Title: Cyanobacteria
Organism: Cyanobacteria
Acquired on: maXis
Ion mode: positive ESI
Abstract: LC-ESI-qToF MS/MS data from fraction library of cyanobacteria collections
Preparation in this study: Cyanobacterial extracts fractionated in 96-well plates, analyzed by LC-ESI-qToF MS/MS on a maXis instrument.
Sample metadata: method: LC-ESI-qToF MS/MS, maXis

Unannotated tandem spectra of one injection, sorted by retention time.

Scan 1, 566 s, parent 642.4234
Top: m/z 642.4222
Mid: m/z 211.1335 / 252.1686 / 283.2668 / 286.3270 / 375.2186 / 438.1919 / 546.3689 / 639.3926 / 640.4382

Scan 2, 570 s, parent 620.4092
Top: m/z 620.4118
Mid: m/z 144.1024 / 288.9219 / 420.8800 / 551.5807 / 584.8911 / 609.4189 / 617.4213 / 617.8816 / 618.4490

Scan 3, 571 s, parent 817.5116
Top: m/z 817.5099
High: m/z 226.9496 / 591.4943
Mid: m/z 275.2620 / 352.3013 / 353.2652 / 354.2647 / 579.2770 / 592.5002 / 593.5012

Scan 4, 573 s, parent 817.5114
Top: m/z 817.5089
High: m/z 149.0210 / 353.2641 / 591.4914 / 592.4941
Mid: m/z 103.0751 / 226.9488 / 239.2457 / 313.2714 / 371.1678

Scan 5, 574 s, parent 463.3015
Top: m/z 463.3001
High: m/z 226.9495 / 242.2400 / 242.2843 / 243.2133 / 244.2228 / 385.2416 / 460.4546 / 461.3003 / 461.4187

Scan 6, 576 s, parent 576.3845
Top: m/z 576.3824
Mid: m/z 158.9622 / 221.1187 / 226.9474 / 372.8806 / 391.9344 / 441.8979 / 527.1882 / 565.3851 / 574.4081

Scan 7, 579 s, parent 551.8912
Top: m/z 115.1092 / 167.0732 / 173.1558 / 254.1346 / 276.1705 / 330.9270 / 404.3529 / 549.3421
High: m/z 188.1060 / 543.4014

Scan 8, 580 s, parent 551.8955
Top: m/z 144.0810 / 173.1428 / 226.9458 / 296.2699 / 354.3734 / 421.2579 / 481.2504 / 527.9934 / 542.3724 / 543.8980

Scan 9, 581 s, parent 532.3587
Top: m/z 532.3568
Mid: m/z 65.8896 / 175.1328 / 226.9518 / 233.1755 / 471.1034 / 521.3663 / 522.3844 / 529.4005 / 530.5338

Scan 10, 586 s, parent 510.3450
Top: m/z 510.3467
High: m/z 508.5791
Mid: m/z 163.1516 / 254.1428 / 298.1770 / 308.8948 / 336.7507 / 496.2536 / 499.9037 / 508.3317

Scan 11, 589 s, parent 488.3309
Top: m/z 488.3316
High: m/z 216.9285
Mid: m/z 292.9192 / 293.0043 / 308.8955 / 336.2574 / 336.7611 / 419.3113 / 477.3508 / 485.3499

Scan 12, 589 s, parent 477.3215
Top: m/z 477.3175
Mid: m/z 149.0231 / 155.0977 / 155.1398 / 171.0647 / 454.3688 / 474.3127 / 474.3604 / 474.8222 / 475.3210

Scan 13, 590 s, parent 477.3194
Top: m/z 477.3195
Mid: m/z 153.0515 / 185.8912 / 242.2926 / 340.2134 / 346.0107 / 379.2802 / 408.3233 / 474.4607 / 474.8074

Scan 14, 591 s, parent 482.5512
Top: m/z 480.5502
High: m/z 482.5553
Mid: m/z 241.1542 / 242.2812 / 256.2998 / 337.2071 / 350.2687 / 450.2403 / 466.7218 / 480.2344

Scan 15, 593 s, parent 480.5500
Top: m/z 480.5504
Mid: m/z 256.2996 / 415.0325 / 477.3184
Low: m/z 226.9528 / 242.2832 / 256.2576 / 259.2827 / 371.1635 / 478.3255

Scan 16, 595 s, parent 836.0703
Top: m/z 226.9517 / 362.9247
High: m/z 294.9390 / 430.9076 / 498.9192 / 566.8965 / 583.2462 / 584.2545 / 770.8741 / 833.4817

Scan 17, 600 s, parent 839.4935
Top: m/z 839.4927
High: m/z 226.9516 / 583.2512
Mid: m/z 344.2326 / 407.9533 / 498.8976 / 584.2524 / 634.8842 / 837.5604 / 837.6025

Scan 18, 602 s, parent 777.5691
Top: m/z 777.5685
High: m/z 226.9522
Mid: m/z 158.9650 / 200.9612 / 303.1345 / 352.8991 / 358.1588 / 393.2931 / 593.3280 / 774.8548

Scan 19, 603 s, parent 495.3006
Top: m/z 495.3008
Mid: m/z 226.9523
Low: m/z 158.9684 / 270.3166 / 296.7944 / 357.1508 / 389.1124 / 426.8016 / 479.0753 / 492.9180

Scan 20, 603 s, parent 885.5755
Top: m/z 495.2992
High: m/z 413.2688 / 496.3032
Mid: m/z 226.9530 / 410.4676 / 414.2687 / 494.5641 / 495.5793 / 497.3084 / 885.5862

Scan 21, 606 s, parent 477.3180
Top: m/z 475.3180 / 477.3187
High: m/z 104.0487 / 106.9486 / 183.7891 / 242.2953 / 285.9261 / 470.3517 / 473.1693 / 474.3551

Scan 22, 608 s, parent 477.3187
Top: m/z 477.3143
High: m/z 153.0543 / 171.0624 / 308.1783 / 413.2623 / 441.7604 / 444.2940 / 469.5288 / 475.3235 / 475.8010

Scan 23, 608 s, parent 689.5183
Top: m/z 689.5164
High: m/z 686.4434
Mid: m/z 147.0456 / 216.9269 / 226.9556 / 279.1943 / 284.8208 / 309.2830 / 620.4469 / 687.5098

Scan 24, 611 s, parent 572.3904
Top: m/z 572.3908
Mid: m/z 174.1258 / 185.1382 / 220.1319 / 221.1338 / 233.1544 / 248.1364 / 400.2518 / 460.2682 / 461.2789

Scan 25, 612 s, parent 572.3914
Top: m/z 572.3911
Mid: m/z 175.1408 / 204.1469 / 248.1276 / 265.1855 / 313.2814 / 400.2413 / 460.2688 / 461.3013 / 569.3100

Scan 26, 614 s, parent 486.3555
Top: m/z 486.3539
Mid: m/z 172.1134 / 226.9475 / 336.9477 / 356.8531 / 375.2263 / 401.1702 / 483.5370 / 483.8066 / 484.2750

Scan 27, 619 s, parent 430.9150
Top: m/z 226.9524
High: m/z 158.9656 / 182.8979 / 429.3232
Mid: m/z 109.1037 / 134.1028 / 311.2941 / 362.9340 / 373.6984 / 429.2862

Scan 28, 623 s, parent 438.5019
Top: m/z 438.5030
High: m/z 371.1672
Mid: m/z 238.1209 / 253.8750 / 254.8777 / 356.1514 / 397.3862 / 422.2431 / 436.3397 / 436.4495

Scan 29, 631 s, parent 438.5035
Top: m/z 438.5031
Low: m/z 60.0247 / 242.2815 / 252.8738 / 303.9075 / 336.3237 / 340.3604 / 362.3430 / 372.1742 / 373.1687

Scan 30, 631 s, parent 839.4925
Top: m/z 226.9533 / 839.4905
High: m/z 498.8955 / 583.2512
Mid: m/z 301.2104 / 430.9154 / 566.8956 / 617.5033 / 702.8642 / 837.5542

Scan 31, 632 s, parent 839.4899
Top: m/z 839.4925
High: m/z 226.9513 / 583.2521 / 584.2540
Mid: m/z 158.9672 / 430.9167 / 498.8977 / 566.8901 / 617.5114 / 702.8512

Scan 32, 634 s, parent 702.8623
Top: m/z 226.9525 / 430.9132
High: m/z 158.9647 / 362.9291 / 498.9029 / 566.8881
Mid: m/z 227.9541 / 259.1757 / 431.9205 / 700.4908

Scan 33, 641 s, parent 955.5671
Top: m/z 955.5707
High: m/z 226.9523
Mid: m/z 240.0588 / 251.0863 / 309.2780 / 362.9284 / 473.7766 / 494.5632 / 495.5671 / 815.0591

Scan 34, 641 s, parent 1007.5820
Top: m/z 939.5945 / 940.5930 / 1007.5864
High: m/z 158.9641 / 226.9515 / 362.9261 / 941.5995
Mid: m/z 494.5660 / 588.5738 / 942.6038

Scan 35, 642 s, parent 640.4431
Top: m/z 640.4442
Mid: m/z 507.1223 / 637.9645
Low: m/z 228.9599 / 243.1702 / 368.8144 / 407.9421 / 614.1395 / 637.5125 / 638.4699

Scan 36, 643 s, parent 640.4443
Top: m/z 640.4440
Mid: m/z 226.9495 / 637.4313 / 638.4622
Low: m/z 113.9105 / 426.8751 / 439.1548 / 537.3517 / 636.9542 / 638.6073

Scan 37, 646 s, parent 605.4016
Top: m/z 605.4008
High: m/z 226.9514
Mid: m/z 217.0727 / 225.0776 / 332.9209 / 381.1519 / 430.9093 / 433.2584 / 493.2804 / 558.4155

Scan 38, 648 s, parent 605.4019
Top: m/z 605.4058
Mid: m/z 161.0610 / 162.0454 / 336.9243 / 434.2547 / 468.7998 / 493.2746 / 494.2811 / 508.0065 / 603.4046

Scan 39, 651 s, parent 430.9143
Top: m/z 226.9517
High: m/z 158.9625
Mid: m/z 90.9771 / 184.8892 / 203.1784 / 252.8799 / 294.9337 / 311.2942 / 320.8582 / 429.3120

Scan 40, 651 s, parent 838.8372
Top: m/z 226.9503 / 583.2484
High: m/z 158.9645 / 430.9116 / 566.8906 / 634.8743 / 702.8625
Mid: m/z 174.9406 / 379.2800 / 498.8974

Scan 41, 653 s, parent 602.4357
Top: m/z 226.9527 / 602.4349
High: m/z 207.0669 / 225.0755 / 321.1326 / 360.1786 / 433.2592 / 490.3177 / 545.3785 / 600.4178

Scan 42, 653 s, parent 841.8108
Top: m/z 430.9090 / 839.4879
High: m/z 226.9523 / 362.9293 / 566.8842 / 617.5065 / 702.8616 / 770.8512 / 838.8228
Mid: m/z 583.2535

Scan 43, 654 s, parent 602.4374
Top: m/z 225.0739 / 600.4240 / 602.4359
High: m/z 161.0589 / 179.0705 / 189.0568 / 226.9521 / 546.3906 / 559.5522 / 599.9129

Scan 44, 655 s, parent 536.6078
Top: m/z 536.6067
Mid: m/z 171.0597 / 242.2801 / 284.2932 / 336.8016 / 453.7819 / 501.2566 / 520.5862 / 534.3602 / 534.5525

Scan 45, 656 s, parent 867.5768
Top: m/z 865.5070
High: m/z 226.9505 / 294.9404 / 362.9263 / 430.9180 / 702.8629 / 865.6027
Mid: m/z 566.8850 / 593.2777 / 830.7999

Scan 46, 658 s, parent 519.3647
Top: m/z 519.3682
High: m/z 270.3149 / 517.3773
Mid: m/z 111.1206 / 135.0539 / 242.2497 / 292.3008 / 407.2329 / 516.5178 / 516.5585

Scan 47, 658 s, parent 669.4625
Top: m/z 669.4650
High: m/z 226.9520 / 311.2848 / 315.1980 / 362.9252 / 430.9196
Mid: m/z 184.8839 / 507.0161 / 598.3994 / 605.4186

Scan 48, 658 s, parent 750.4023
Top: m/z 709.3781
High: m/z 494.5612 / 710.3803 / 711.3750 / 746.8436 / 747.8545
Mid: m/z 226.9499 / 430.9204 / 712.3821 / 713.3894

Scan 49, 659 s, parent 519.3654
Top: m/z 519.3651
Mid: m/z 270.3158 / 407.2386
Low: m/z 161.0795 / 181.0515 / 244.9609 / 295.1055 / 366.1905 / 510.3641 / 517.3768

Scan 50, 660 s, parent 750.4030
Top: m/z 709.3790 / 710.3799 / 711.3801
High: m/z 226.9532 / 712.3765 / 746.8436
Mid: m/z 158.9630 / 362.9228 / 494.5645 / 713.3785

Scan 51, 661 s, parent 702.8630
Top: m/z 226.9507 / 430.9153 / 700.4717
High: m/z 158.9636 / 362.9252 / 431.9138 / 528.3258 / 566.8845 / 669.4548 / 669.9717

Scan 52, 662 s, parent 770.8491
Top: m/z 226.9530
High: m/z 362.9276 / 430.9124 / 473.0693 / 498.9040 / 566.8856 / 567.8983 / 634.8751 / 768.7803 / 769.0089

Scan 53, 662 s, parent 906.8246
Top: m/z 226.9529
High: m/z 158.9641 / 362.9239 / 494.5658 / 498.9028 / 583.2552 / 770.8536 / 839.4920 / 840.4909 / 904.5638

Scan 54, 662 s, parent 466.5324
Top: m/z 466.5338
High: m/z 464.5183
Mid: m/z 158.9653 / 168.8890 / 183.1000 / 226.9503 / 296.3389 / 463.2825 / 464.2718

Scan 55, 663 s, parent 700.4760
Top: m/z 226.9523 / 430.9165 / 700.4756
High: m/z 158.9651 / 274.1440 / 362.9293 / 669.9783 / 698.4855
Mid: m/z 529.3377 / 640.4537

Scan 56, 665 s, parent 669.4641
Top: m/z 669.4649
Mid: m/z 158.9641 / 226.9502 / 315.1934 / 362.9314 / 667.4819
Low: m/z 227.9675 / 283.2670 / 311.3000 / 666.7824

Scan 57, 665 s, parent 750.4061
Top: m/z 709.3792 / 710.3848 / 711.3817
High: m/z 712.3821
Mid: m/z 226.9495 / 494.5728 / 693.3505 / 695.3564 / 713.3865 / 746.8472

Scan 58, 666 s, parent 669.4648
Top: m/z 669.4674
High: m/z 226.9528
Mid: m/z 315.1962 / 362.9268 / 566.8879
Low: m/z 158.9662 / 430.9167 / 494.5627 / 498.8993 / 634.8931

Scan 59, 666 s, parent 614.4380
Top: m/z 614.4367
High: m/z 502.3131 / 611.4244 / 611.9245
Mid: m/z 226.9495 / 372.2500 / 503.3140 / 504.4613 / 612.4114 / 612.5482

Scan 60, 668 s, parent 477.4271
Top: m/z 475.3275 / 477.4278
High: m/z 226.9490 / 227.9498 / 251.0439 / 343.8906 / 362.9237 / 363.1701 / 460.4644 / 475.4923

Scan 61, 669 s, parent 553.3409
Top: m/z 497.2789
High: m/z 498.2818
Mid: m/z 441.2215 / 499.2823 / 550.6275 / 551.3416 / 551.6326

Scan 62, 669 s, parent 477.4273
Top: m/z 475.3253 / 477.4245
High: m/z 168.1942 / 226.9505 / 243.9469 / 251.0457 / 474.3145 / 475.3770 / 475.4524 / 475.8269

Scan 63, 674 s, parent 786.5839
Top: m/z 217.0846 / 279.0862 / 280.0916 / 677.4276 / 729.5337 / 786.5829
High: m/z 261.0753 / 430.9147 / 709.3832 / 730.5297

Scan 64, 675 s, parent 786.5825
Top: m/z 786.5817
High: m/z 226.9494 / 279.0881 / 280.0972 / 297.0974 / 362.9228 / 677.4207 / 729.5266 / 783.5215 / 784.6631

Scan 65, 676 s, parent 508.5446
Top: m/z 508.5449
Mid: m/z 256.2630 / 257.2667 / 270.3117 / 284.2897 / 285.2982 / 469.3302 / 506.5294 / 506.5614
Low: m/z 439.1443

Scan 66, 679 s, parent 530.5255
Top: m/z 530.5264
Mid: m/z 90.9750 / 226.9511
Low: m/z 283.2752 / 294.9496 / 301.7061 / 323.2269 / 394.1520 / 430.9023 / 528.5513

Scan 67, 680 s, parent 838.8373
Top: m/z 226.9506
High: m/z 362.9244 / 430.9132 / 498.9002 / 566.8918 / 583.2531 / 634.8751 / 702.8600
Mid: m/z 242.9267 / 567.8846

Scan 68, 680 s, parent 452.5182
Top: m/z 452.5168
Mid: m/z 178.9824 / 193.0889 / 228.2706 / 266.7724 / 310.3479 / 362.9203 / 385.1832 / 413.2704 / 414.2675

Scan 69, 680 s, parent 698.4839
Top: m/z 430.9153 / 698.4857
High: m/z 226.9519 / 566.8882
Mid: m/z 362.9257 / 431.9212 / 498.8958 / 608.7520 / 611.8978 / 634.8851

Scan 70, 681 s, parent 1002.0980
Top: m/z 494.5639 / 495.5666
High: m/z 430.9154 / 838.8375
Mid: m/z 158.9612 / 226.9509 / 394.8476 / 496.5682 / 508.5475 / 865.5159

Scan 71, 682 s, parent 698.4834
Top: m/z 698.4869
High: m/z 226.9508
Mid: m/z 294.9369 / 311.2946 / 362.9269 / 430.9093 / 562.5171 / 634.8712 / 686.9949 / 696.7133

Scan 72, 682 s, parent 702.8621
Top: m/z 226.9506 / 430.9151
High: m/z 158.9647 / 345.1556 / 362.9267 / 498.9052 / 698.9883 / 699.4929
Mid: m/z 566.8795 / 699.9858

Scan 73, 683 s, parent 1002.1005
Top: m/z 494.5656
High: m/z 226.9503 / 495.5646
Mid: m/z 362.9272 / 430.9104 / 634.8728 / 797.7862 / 838.8364 / 865.5006 / 866.5110

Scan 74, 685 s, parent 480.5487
Top: m/z 480.5477
Mid: m/z 169.1008 / 211.1972 / 228.2407 / 311.7970 / 371.1830 / 441.2962 / 450.2567 / 476.6695 / 478.5327

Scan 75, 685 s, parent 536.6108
Top: m/z 536.6080
Mid: m/z 132.9921 / 138.1348 / 218.9174 / 262.8707 / 287.0279 / 296.9518 / 352.9701 / 453.7917 / 522.7032

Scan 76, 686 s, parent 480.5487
Top: m/z 480.5501
Mid: m/z 131.9342 / 158.9625 / 242.9219 / 257.3068 / 297.9023 / 413.2672 / 439.1424 / 478.2260 / 478.3239

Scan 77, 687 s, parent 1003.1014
Top: m/z 494.5654 / 495.5671
High: m/z 226.9512 / 362.9249 / 430.9191 / 496.5756
Mid: m/z 494.0976 / 498.9055 / 566.8773 / 839.4820

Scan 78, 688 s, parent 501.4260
Top: m/z 226.9506
High: m/z 362.9243 / 501.4298
Mid: m/z 158.9621 / 227.9482 / 252.2005 / 294.9410 / 336.9921 / 455.9746 / 499.5660

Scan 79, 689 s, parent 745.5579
Top: m/z 709.3792
High: m/z 710.3745
Mid: m/z 226.9495 / 235.1269 / 236.1321 / 653.3116 / 709.7352 / 710.3079 / 742.4688 / 745.5566

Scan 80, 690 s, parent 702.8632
Top: m/z 226.9526 / 430.9139 / 591.3862 / 698.9861 / 699.4851
High: m/z 158.9655 / 362.9285 / 431.9103 / 498.9008 / 566.8917

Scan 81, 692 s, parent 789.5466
Top: m/z 789.5477
High: m/z 279.0868 / 297.0977
Mid: m/z 226.9522 / 261.0731 / 280.0915 / 298.0986 / 362.9253 / 786.0406 / 787.5771

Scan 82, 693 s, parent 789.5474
Top: m/z 279.0881 / 789.5491
High: m/z 226.9530
Mid: m/z 158.9661 / 159.0832 / 233.0836 / 234.0865 / 297.0946 / 729.5322 / 730.5276

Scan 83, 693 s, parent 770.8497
Top: m/z 226.9524 / 498.9013
High: m/z 158.9641 / 227.9583 / 362.9260 / 430.9170 / 566.8867 / 567.8791 / 703.5151 / 757.5065

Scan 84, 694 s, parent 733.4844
Top: m/z 430.9124 / 733.4843
High: m/z 158.9677 / 226.9531 / 279.0869 / 280.0966 / 362.9254 / 561.3365 / 621.3649 / 673.4649

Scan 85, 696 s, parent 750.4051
Top: m/z 709.3814 / 711.3833
High: m/z 710.3857 / 712.3813
Mid: m/z 226.9498 / 693.3514 / 713.3730 / 746.8474 / 747.8453 / 748.5344

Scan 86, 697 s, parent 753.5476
Top: m/z 709.3813 / 710.3830 / 711.3849 / 753.5473
High: m/z 497.3078
Mid: m/z 226.9511 / 362.9200 / 430.9099 / 712.3822 / 750.6693

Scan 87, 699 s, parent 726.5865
Top: m/z 685.4300
High: m/z 618.3959 / 686.4359 / 687.4513 / 726.5844
Mid: m/z 117.0921 / 233.0965 / 440.2725 / 456.8324 / 489.9617

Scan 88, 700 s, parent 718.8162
Top: m/z 718.8089
High: m/z 226.9521 / 362.9273 / 447.9062 / 716.4512
Mid: m/z 335.2228 / 515.8864 / 679.9318 / 698.4796 / 715.5790

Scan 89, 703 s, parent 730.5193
Top: m/z 727.5014
High: m/z 226.9532 / 362.9283 / 430.9081 / 477.3155 / 686.4399 / 687.4415 / 728.0056 / 728.5054 / 730.5184

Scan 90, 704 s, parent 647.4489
Top: m/z 647.4499
High: m/z 535.3275
Mid: m/z 235.1309 / 236.1359 / 321.2418 / 423.2024 / 479.2667 / 536.3236
Low: m/z 226.9541 / 424.2072

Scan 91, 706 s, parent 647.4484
Top: m/z 647.4490
High: m/z 235.1311
Mid: m/z 226.9527 / 423.1988 / 430.9076 / 535.3255
Low: m/z 194.1285 / 236.1297 / 335.2266 / 536.3259

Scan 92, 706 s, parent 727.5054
Top: m/z 727.5059
High: m/z 685.4382
Mid: m/z 207.0632 / 226.9525 / 253.0706 / 320.8629 / 642.4766 / 686.4404 / 687.4435 / 718.7024

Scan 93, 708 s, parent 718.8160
Top: m/z 718.8159
High: m/z 226.9524 / 362.9240
Mid: m/z 117.0924 / 242.9263 / 311.9310 / 447.8993 / 647.4451 / 716.5343 / 716.5746

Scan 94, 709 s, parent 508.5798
Top: m/z 508.5797
Mid: m/z 162.0250 / 226.9536 / 256.2629 / 257.2717 / 270.3142 / 278.8687 / 389.1787 / 422.2508 / 470.3441

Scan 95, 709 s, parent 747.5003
Top: m/z 709.3759 / 747.4993
High: m/z 205.0851 / 251.0910 / 269.0989 / 575.3565 / 687.4728 / 711.3741 / 744.5413 / 744.8270

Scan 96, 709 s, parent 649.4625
Top: m/z 235.1306 / 647.4489 / 649.4656
High: m/z 226.9570 / 319.2317 / 535.3226 / 647.5204
Mid: m/z 536.3286 / 537.3505 / 590.4384

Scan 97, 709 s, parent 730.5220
Top: m/z 727.5063 / 728.0065 / 728.5115
High: m/z 226.9500 / 686.4332 / 728.4615 / 729.0062
Mid: m/z 430.9092 / 685.4316 / 730.5244

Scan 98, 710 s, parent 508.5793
Top: m/z 508.5799
Mid: m/z 167.0787 / 226.9464 / 256.2705 / 282.3201 / 325.0328 / 371.1646 / 439.1559 / 506.5600 / 506.6154

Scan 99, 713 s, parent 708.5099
Top: m/z 495.2668 / 663.4546 / 708.5109
High: m/z 496.2677 / 551.3290 / 552.3313 / 607.3871 / 664.4532 / 705.4707 / 706.6357

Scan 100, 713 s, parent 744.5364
Top: m/z 226.9525 / 251.0922 / 269.1062 / 742.5201 / 744.5350
High: m/z 233.0823 / 252.1001 / 520.2878 / 575.3524 / 687.4766
